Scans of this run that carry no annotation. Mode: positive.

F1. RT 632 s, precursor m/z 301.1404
282.2257 100
283.2233 88
245.0005 60
241.1576 16
255.1692 14
189.1200 14
242.9887 9
203.0132 9
242.0626 8
272.1837 7

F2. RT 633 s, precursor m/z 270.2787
252.1670 100
228.0649 48
209.9535 20
158.1593 19
211.1076 18
129.0407 16
199.8876 14
253.2709 14
187.1537 12
153.1181 9

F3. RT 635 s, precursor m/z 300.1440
268.2642 100
282.2307 96
283.2883 31
281.2829 6
254.1477 6
240.0435 6
211.0312 5
243.3015 5
198.2227 3
156.0601 3

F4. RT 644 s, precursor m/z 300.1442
268.2855 100
282.1955 33
272.1706 27
283.2604 21
240.0472 18
242.1041 6
168.0383 5
257.9792 5
253.3040 5
256.2707 4

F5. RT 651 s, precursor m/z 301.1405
283.1918 100
241.0532 70
240.2856 50
245.1433 46
272.2978 43
282.3292 30
189.1543 29
203.0310 19
231.2781 16
274.8974 16

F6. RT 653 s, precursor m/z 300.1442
282.2748 100
283.2906 58
272.2708 48
258.2202 38
240.1875 34
256.2754 29
281.1458 26
242.0762 25
241.1016 17
232.2797 16

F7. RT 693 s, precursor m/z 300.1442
283.1984 100
239.8376 32
258.7855 21
185.9361 17
99.9684 14
291.1092 14
237.2691 13
168.2127 11
267.2113 10
189.1805 10

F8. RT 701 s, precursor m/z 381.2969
363.3481 100
322.8615 57
345.3479 26
321.0841 21
296.2253 15
265.1211 11
323.8918 10
251.2064 9
211.1107 9
298.9899 8

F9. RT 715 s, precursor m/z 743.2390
725.4078 100
683.3197 61
685.3101 57
623.5773 45
684.4750 40
682.2611 31
726.4203 27
603.2916 25
662.0780 22
724.6121 22

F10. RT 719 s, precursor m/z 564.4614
546.4635 100
321.2313 55
547.4244 9
271.2699 8
288.3223 4
265.3291 4
382.2662 3
322.1644 3

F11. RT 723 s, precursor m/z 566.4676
566.4688 100
271.2827 59
270.2796 55
322.2100 18
547.4565 15
321.2066 14
272.2859 5
548.4595 3
323.2126 2

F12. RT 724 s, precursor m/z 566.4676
271.2775 100
547.4690 66
322.2194 24
548.4484 16
321.2314 16
272.2886 9

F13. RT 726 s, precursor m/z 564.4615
270.2459 100
546.4365 42
321.1926 22
270.9001 4
547.3904 2
265.1483 2
382.2948 2
288.3329 2

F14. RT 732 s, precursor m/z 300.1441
282.2096 100
283.2443 66
240.0244 51
281.2470 33
254.3154 29
244.1823 28
242.0491 27
259.1595 27
268.2330 24
227.2465 12

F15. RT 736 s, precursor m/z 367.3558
367.3599 100
349.2383 94
331.3434 49
297.2124 41
322.2861 24
109.1493 23
95.1212 21
123.1121 20
299.2620 16
97.0921 15

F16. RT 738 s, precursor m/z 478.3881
167.9935 100
323.3491 38
478.3920 23
164.9189 16
233.1541 15
234.1561 13
211.0025 12
226.2534 11
312.8828 10
128.9538 10

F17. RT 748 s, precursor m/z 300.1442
283.2096 100
282.3148 97
272.2356 59
256.2191 57
253.2424 55
281.2493 51
199.1440 43
272.9182 34
240.0233 33
267.1839 32

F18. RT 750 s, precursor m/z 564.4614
270.2617 100
546.4351 45
321.2061 30
382.2186 5
270.9364 3
265.1302 2
288.2678 1

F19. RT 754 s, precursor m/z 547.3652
321.2057 100
364.2471 24
322.2086 19
265.1434 5
255.2421 5
365.2509 4
133.0856 4

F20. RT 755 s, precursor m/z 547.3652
321.1646 100
529.3755 70
528.4329 41
530.3529 34
322.2572 22
265.1439 14
364.1824 14
488.9435 10
487.0496 6
365.2338 5

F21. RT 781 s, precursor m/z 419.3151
275.1176 100
127.0856 91
293.1239 44
85.0879 31
71.0981 12
149.0302 10
261.0959 7
289.0564 6
274.1687 6
113.0536 6

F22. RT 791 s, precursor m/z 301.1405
283.1686 100
132.0400 93
245.1410 52
240.2218 51
118.1163 32
272.3369 29
282.3444 28
133.0586 26
255.1639 25
259.0914 25

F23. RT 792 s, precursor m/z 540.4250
270.2524 100
297.1335 12
270.8976 3
522.4367 3
523.3812 2

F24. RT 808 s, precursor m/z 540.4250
270.2864 100
540.4189 17
297.1252 10
522.3922 2
288.2709 1

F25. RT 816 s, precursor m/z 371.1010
266.9989 100
355.0699 98
285.0095 95
281.0511 14
149.0448 7
299.0616 5
339.0384 4
268.9781 4
223.0628 1
91.0573 1

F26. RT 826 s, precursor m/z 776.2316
184.0732 100
473.4637 8
185.0784 7
653.4041 6
716.3936 5
253.9389 5
338.0292 5
152.1512 5
715.7421 4
349.8166 4

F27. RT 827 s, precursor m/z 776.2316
758.5547 100
741.2626 63
716.4135 33
445.1908 33
503.2325 31
183.9853 25
757.6169 25
371.1759 25
429.1125 22
519.2010 22

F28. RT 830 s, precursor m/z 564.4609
270.2698 100
564.4650 45
508.4018 23
546.4279 15
265.1615 8
221.1129 3
288.2662 2
321.1535 2

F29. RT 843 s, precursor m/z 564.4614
508.3522 100
270.2722 91
546.3967 22
507.4153 13
265.1489 8
536.4316 4
237.1625 3
288.2511 2
271.0006 2
509.1713 2

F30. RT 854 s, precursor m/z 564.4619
270.2520 100
508.3778 78
546.4332 24
507.3635 12
265.0834 11
547.2750 10
536.4554 4
545.7356 3
237.1377 3
288.3363 3

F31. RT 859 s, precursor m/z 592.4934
298.3705 100
574.5332 37
321.2364 18
299.2771 3
575.5056 3
265.1713 2
316.3647 1

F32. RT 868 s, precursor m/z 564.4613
270.2706 100
564.4687 44
508.4228 25
546.4623 19
265.1435 13
270.8948 4
221.1001 3
321.2012 2
547.3920 2
507.4621 1

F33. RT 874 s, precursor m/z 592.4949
592.5025 100
298.2890 73
574.5082 31
321.1609 22
575.4505 11
299.2870 7
382.2392 5
531.3177 4
322.2148 2
265.1597 2

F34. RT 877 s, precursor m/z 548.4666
270.2326 100
219.1573 19
492.3581 9
305.1704 9
530.3357 7
270.8413 4
394.3930 2
288.2586 1

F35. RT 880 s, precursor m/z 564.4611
270.2796 100
508.4185 73
546.4413 28
507.4833 12
265.1631 10
536.4868 5
237.1621 4
221.1290 2
288.3019 2
547.2419 2

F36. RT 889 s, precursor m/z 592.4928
298.3416 100
574.5374 41
321.2314 26
382.2945 4
575.4298 3
265.1677 2
299.2995 2

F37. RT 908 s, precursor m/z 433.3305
275.0509 100
289.1102 99
141.1177 71
127.1062 54
148.9860 50
85.0845 43
293.1952 31
99.0993 19
307.2274 16
320.8628 10

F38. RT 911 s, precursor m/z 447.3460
290.1317 100
141.0761 79
289.0365 54
142.1852 42
85.1214 33
308.2617 29
99.1075 26
307.2019 14
86.0964 14
100.1340 11

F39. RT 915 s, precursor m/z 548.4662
270.2525 100
219.1700 25
305.1667 12
492.4185 9
530.4318 5

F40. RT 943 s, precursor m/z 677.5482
184.0732 100
185.0766 27
186.0774 12
124.9996 2

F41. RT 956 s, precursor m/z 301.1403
245.1211 100
283.2630 59
240.2827 51
243.1249 45
227.2589 15
215.2291 13
257.1547 12
189.0828 12
171.0904 10
260.1783 10

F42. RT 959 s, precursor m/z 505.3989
496.9122 100
487.4150 68
445.2792 28
497.5161 20
447.8884 14
422.7397 10
447.0309 10
463.4514 9
488.3871 9
385.2381 8

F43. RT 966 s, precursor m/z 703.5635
184.0892 100
184.9945 19
684.5649 13
685.6282 4
186.0080 3

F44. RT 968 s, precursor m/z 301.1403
283.1991 100
170.9687 76
245.1013 69
240.2296 64
189.1419 31
240.9895 29
259.1769 29
198.2457 27
282.0756 22
218.9474 22

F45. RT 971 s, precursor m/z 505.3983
496.9166 100
487.5130 81
497.5410 33
488.5039 24
486.5117 13
447.3567 8
445.4550 7
416.4731 7
499.0562 7
392.9275 7

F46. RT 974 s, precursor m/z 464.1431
343.0154 100
361.0260 41
431.0871 22
342.0190 18
341.0175 18
149.0447 16
359.0283 9
151.0419 9
147.0659 8
360.0302 6

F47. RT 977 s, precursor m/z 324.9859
307.2379 100
306.1388 67
293.1967 61
279.2316 56
280.2836 31
289.2849 20
264.1482 18
239.2382 18
309.0425 17
212.1021 14

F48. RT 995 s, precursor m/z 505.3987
497.0269 100
445.4049 78
463.3729 36
487.6553 30
486.8000 23
488.4091 14
265.1220 9
254.9293 8
469.5006 8
385.4127 7

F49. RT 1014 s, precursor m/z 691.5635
184.0733 100
185.0768 27
186.0775 11
124.9997 4

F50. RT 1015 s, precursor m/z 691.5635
184.0829 100
184.9983 21
672.5635 13
673.5750 4
185.9952 3

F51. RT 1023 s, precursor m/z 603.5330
319.2522 100
263.2187 95
267.2200 47
529.4769 31
245.2144 25
163.1129 18
249.1978 17
175.1574 16
149.0897 16
265.2309 13

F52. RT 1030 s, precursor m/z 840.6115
781.3573 100
802.5006 43
183.9769 33
782.5402 29
657.4365 20
803.5805 14
627.4972 14
524.3195 6
643.5952 4
554.2750 4

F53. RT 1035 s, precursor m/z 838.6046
780.5856 100
778.5770 52
653.6128 31
802.6442 24
779.5632 22
524.3875 15
655.5322 11
803.5707 7
775.5443 6
804.6291 5

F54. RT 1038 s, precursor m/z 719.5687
184.0318 100
701.5159 21
595.4536 17

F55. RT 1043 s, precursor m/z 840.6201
782.5876 100
804.5751 18
781.4703 17
657.4720 13
502.4159 12
805.5459 8
780.6205 6
546.4829 6
806.4531 5
811.5321 3

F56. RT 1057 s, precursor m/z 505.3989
496.8293 100
487.2924 82
497.4349 52
447.2967 33
488.2876 28
469.4106 22
445.3426 21
462.7343 16
446.3885 15
249.1901 13

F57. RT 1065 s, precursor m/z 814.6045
814.6089 100
755.5043 98
756.6566 93
184.0157 52
778.6623 42
500.3790 36
673.5250 33
629.5151 32
796.7854 28
631.5699 23

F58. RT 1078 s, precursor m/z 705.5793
184.0613 100
185.0133 18
686.6047 13
687.5796 3
186.0190 2

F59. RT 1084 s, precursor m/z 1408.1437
704.5718 100
703.7206 87
887.6436 72
886.7156 52
705.4985 19
888.5957 16
718.6150 4
686.6078 3
717.5952 3
685.6153 3

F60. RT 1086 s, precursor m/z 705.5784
184.0652 100
185.0133 19
686.5294 14
687.5679 4
186.0350 2

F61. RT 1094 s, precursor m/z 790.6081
184.0205 100
732.5871 19
610.5974 15
649.5129 11
262.1854 6
524.2858 6
628.5802 5
731.5238 4
526.2899 4
754.5821 2

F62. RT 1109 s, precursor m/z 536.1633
281.0512 100
415.0370 42
299.0619 39
149.0449 33
147.0657 21
341.0179 17
326.9660 15
221.0845 13
344.9767 10
223.0638 8

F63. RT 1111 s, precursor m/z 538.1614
521.0930 100
505.0474 41
520.3763 14
283.0367 13
281.0060 10
282.0746 6
504.1007 5
299.0273 3
300.9864 2
519.4841 2

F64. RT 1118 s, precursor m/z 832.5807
772.5532 100
773.4811 46
184.0342 25
648.5247 16
771.7142 12
649.5104 8
647.6115 3

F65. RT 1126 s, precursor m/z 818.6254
184.0330 100
760.5828 59
759.5036 15
780.6257 14
800.7183 4
677.6013 2
761.2630 2
656.7157 2
737.5433 2
801.8396 2

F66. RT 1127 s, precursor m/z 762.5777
184.0733 100
185.0768 35
186.0775 29
187.0811 4
124.9997 4

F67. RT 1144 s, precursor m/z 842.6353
659.5004 100
146.9817 36
184.0733 28
637.5189 18
783.4929 12
513.2393 4
455.2526 3
492.3430 2
502.3246 1
125.0005 1

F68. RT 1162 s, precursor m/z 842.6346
784.5335 100
783.4938 35
782.5384 16
184.0935 2
659.5659 1
806.6923 1

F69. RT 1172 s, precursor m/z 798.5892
184.0400 100
185.0068 22
186.0913 7
755.4879 4
739.5650 3
754.5287 2
674.6376 2
511.3129 1
769.0136 1
738.4872 1

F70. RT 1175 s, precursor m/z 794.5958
184.0374 100
735.4737 43
185.0266 20
611.4516 9
527.3779 8
186.0029 6
526.3289 5
553.3070 3
528.2936 3
507.3802 3

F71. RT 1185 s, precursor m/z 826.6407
767.4069 100
768.6486 35
184.0584 30
464.3467 16
462.3678 11
627.4861 8
790.7994 7
791.6586 7
643.5302 6
765.6851 6

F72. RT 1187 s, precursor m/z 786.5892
184.0600 100
185.0124 26
186.1157 12
526.4501 1
525.4341 1
645.5923 1

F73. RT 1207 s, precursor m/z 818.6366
760.6394 100
184.0546 44
759.6031 37
758.6431 14
677.6710 3
689.9088 3
526.5712 2
676.8543 2
800.7079 2
578.3334 1

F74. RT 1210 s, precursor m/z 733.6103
184.0444 100
185.0322 19
714.6917 14
715.6301 3
186.0295 2
292.2468 1

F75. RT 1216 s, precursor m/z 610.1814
355.0703 100
221.0845 39
281.0514 28
266.9992 22
285.0098 21
400.9850 20
149.0450 14
299.0620 11
415.0371 10
147.0658 9

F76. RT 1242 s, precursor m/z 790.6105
184.0734 100
186.0777 44
185.0770 43
187.0813 9
124.9998 4
188.0827 2
127.0041 1

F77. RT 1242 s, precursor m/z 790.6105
184.0354 100
186.0254 53
185.0234 50
187.0676 13
188.0620 3
527.4429 2
526.4022 1
506.3441 1
649.5912 1

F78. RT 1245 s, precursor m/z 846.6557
184.0325 100
808.6403 61
788.6206 50
787.5720 44
663.5589 10
809.6759 9
502.2381 5
413.3042 3
828.1469 3
562.3401 3

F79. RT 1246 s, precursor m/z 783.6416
184.0236 100
724.5236 42
600.5159 12
765.6684 10
184.9785 7
723.6304 4
628.5759 3
659.6002 2
497.3884 2
599.5657 1

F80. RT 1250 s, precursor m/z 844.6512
786.5846 100
785.6489 16
184.0053 15
550.3902 4
661.5018 3
502.2971 2
809.7225 2
808.6656 2
784.5134 2
701.4392 1

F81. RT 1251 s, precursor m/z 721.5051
663.4053 100
184.1352 61
664.6183 20
596.6801 19
705.5929 13
580.6992 13
281.3016 12
435.4633 10
623.4432 9
704.1452 8

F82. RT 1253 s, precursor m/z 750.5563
184.0732 100
185.0771 19
495.2373 16
146.9823 5
364.0664 5
387.2877 5
514.7234 5
416.9339 4
186.8963 4
126.9604 4

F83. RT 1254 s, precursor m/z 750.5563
184.0262 100
626.6212 66
390.2619 55
625.6522 49
663.4875 41
664.5052 37
184.9964 34
392.3671 31
364.2584 22
609.5791 15

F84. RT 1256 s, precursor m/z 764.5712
378.2393 100
404.2796 79
663.4735 52
387.2462 37
746.5079 37
623.5632 24
184.0775 16
361.2354 14
479.2272 8
459.2935 6

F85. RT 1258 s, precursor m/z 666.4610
497.2716 100
498.2746 96
554.3377 91
553.3351 51
496.2695 32
610.3999 28
441.2093 14
552.3345 10
609.3983 9
440.2058 8

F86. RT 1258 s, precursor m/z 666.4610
610.4195 100
609.5004 31
554.3586 13
553.3875 9
608.6040 3
552.5063 2
611.2930 1

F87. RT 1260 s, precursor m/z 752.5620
611.4806 100
390.2721 60
363.2212 17
627.5598 12
734.5290 8
391.2423 7
364.2877 7
184.0469 7
664.5198 6
612.1375 4

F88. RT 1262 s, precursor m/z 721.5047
184.1509 100
185.1685 30
186.0634 16
638.4611 9
663.7004 9
574.6942 6
704.4058 4
480.3633 4
481.4778 4
664.4400 3

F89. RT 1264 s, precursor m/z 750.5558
390.2145 100
663.5118 37
625.5031 37
732.4234 27
184.0670 22
609.5270 16
626.5692 14
664.4294 11
707.5486 10
706.5949 8

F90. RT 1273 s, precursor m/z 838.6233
184.0098 100
778.5431 30
185.0195 12
779.5948 6
777.5255 6
654.5725 5
186.0408 2
838.6338 2
653.5716 1
655.6075 1

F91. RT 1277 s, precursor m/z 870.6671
184.0731 100
309.2785 4
740.7084 4
223.9814 3
245.9612 3
803.3068 3
93.9628 3
380.4320 3
109.9259 3
98.9815 3

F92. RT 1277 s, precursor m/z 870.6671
812.6779 100
870.6657 33
811.6522 25
852.7159 5
810.6574 4
490.3414 4
834.5540 4
835.5778 3
184.0683 3
528.4837 2

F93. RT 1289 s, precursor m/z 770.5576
629.5967 100
184.0982 45
630.4165 21
502.3348 4
185.0233 1
508.4044 1

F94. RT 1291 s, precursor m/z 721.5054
184.0734 100
185.0770 14
125.0002 2
598.5527 2
496.3597 1
478.3678 1
563.0953 1
455.0198 1
537.5070 1

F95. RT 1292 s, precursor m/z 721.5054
184.0523 100
185.0884 13
597.6187 12
703.7417 11
639.5916 8
663.5627 7
704.5996 6
580.6316 5
661.5933 5
677.6097 4

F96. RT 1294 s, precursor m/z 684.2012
341.0178 100
355.0702 48
359.0285 41
221.0844 40
429.0886 23
149.0449 20
225.0430 18
281.0511 17
400.9848 15
207.0325 13

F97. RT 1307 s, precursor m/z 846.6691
788.6830 100
184.0399 43
786.5837 40
787.6553 35
504.4276 4
810.7551 4
524.3068 3
506.4332 2
663.6253 2
811.6776 2

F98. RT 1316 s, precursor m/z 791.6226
183.9833 100
185.0185 41
186.0404 22
761.8132 4
187.0259 3
525.4343 2
507.3455 1

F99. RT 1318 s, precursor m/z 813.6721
184.0551 100
185.0158 19
794.6653 16
795.6697 14
753.5455 9
186.0410 4
754.6158 2
752.6053 1

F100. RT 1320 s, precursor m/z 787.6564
184.0761 100
769.6232 29
185.0529 28
186.0613 8

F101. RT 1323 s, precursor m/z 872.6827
814.7377 100
813.6547 23
184.0434 12
309.3231 11
812.5435 10
854.6518 5
689.5677 3
826.9036 3
855.6785 2
825.6074 2

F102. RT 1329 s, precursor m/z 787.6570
184.0273 100
769.6331 24
185.0025 23
186.0177 9
663.5342 2

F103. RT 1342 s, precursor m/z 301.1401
245.1265 100
283.2584 55
171.0391 34
240.2600 30
284.2087 28
253.9301 24
282.2990 21
272.1808 19
255.1923 18
235.2171 17

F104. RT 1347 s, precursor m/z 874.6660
184.0122 100
814.5345 13
815.6050 8
564.3853 4
691.5358 2
856.6479 2
554.3221 2
813.5701 1
793.6496 1
823.4871 1

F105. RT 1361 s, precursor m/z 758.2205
281.0511 100
184.0733 72
341.0176 69
415.0365 50
221.0843 42
299.0617 39
355.0699 38
149.0448 38
359.0284 27
147.0656 26

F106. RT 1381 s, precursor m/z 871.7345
688.4891 100
812.5339 66
853.6416 24
633.3792 11
811.5269 11
687.5103 10
813.5991 9
825.7998 8
835.5994 7
852.6379 6

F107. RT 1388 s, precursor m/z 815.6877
184.0473 100
185.0131 25
797.6755 24
796.6188 10
186.0247 6
604.6194 3
806.7407 3
787.7456 2
605.4259 1
513.7913 1

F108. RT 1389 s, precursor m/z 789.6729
184.0687 100
771.6661 32
185.0630 26
186.0725 9
789.6825 3

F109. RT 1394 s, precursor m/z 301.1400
245.0580 100
240.3036 66
283.2324 47
272.2933 27
233.0150 20
260.1894 19
284.3088 18
217.2211 16
225.1954 12
229.2344 11

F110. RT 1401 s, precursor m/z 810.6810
184.0732 100
627.5873 93
751.5807 33
146.9818 17
626.5824 14
262.2521 6
263.2566 5
587.5964 3
124.9995 3
185.0768 2

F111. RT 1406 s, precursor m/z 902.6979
184.0057 100
842.6999 23
843.6671 17
592.5253 9
719.6869 4
866.7333 3
841.7482 2
884.7241 2
844.6719 2
185.0453 2

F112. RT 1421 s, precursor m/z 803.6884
184.0273 100
785.6448 22
185.0040 22
186.0191 6
784.6556 4

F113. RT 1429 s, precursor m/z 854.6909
184.0186 100
795.5681 11
184.9741 6
794.6074 5
592.5229 2
671.6865 2
186.0441 2

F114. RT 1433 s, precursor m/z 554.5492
554.5441 100
270.2923 35
311.2899 33
298.3165 10
283.2711 8
311.9512 1
244.2777 1
288.2945 1
271.1506 1

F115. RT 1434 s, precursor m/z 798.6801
184.0732 100
185.0764 8
747.5131 6
264.2664 5
265.2722 4
124.9999 3
615.6348 3
686.8156 2
238.7431 2
266.8908 2

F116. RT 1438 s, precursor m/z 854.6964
794.5814 100
795.5768 89
184.0060 62
670.5707 7
837.7448 7
671.5732 5
633.3724 4
824.9906 2
592.5450 2
836.8892 2

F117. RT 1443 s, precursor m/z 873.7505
184.0733 100
654.6059 22
635.3862 22
778.6053 15
185.0772 12
690.5493 11
104.1076 10
855.6160 9
633.3832 8
856.5673 8

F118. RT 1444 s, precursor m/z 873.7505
855.7228 100
837.6319 91
635.3723 81
838.6563 76
814.5665 60
690.5569 56
854.9562 39
856.6089 26
599.4978 20
689.8560 18

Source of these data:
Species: Homo sapiens
Preparation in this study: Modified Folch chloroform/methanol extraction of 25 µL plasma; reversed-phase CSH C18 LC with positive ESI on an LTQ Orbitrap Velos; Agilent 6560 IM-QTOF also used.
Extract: modified Folch chloroform/methanol
Material: plasma
Method: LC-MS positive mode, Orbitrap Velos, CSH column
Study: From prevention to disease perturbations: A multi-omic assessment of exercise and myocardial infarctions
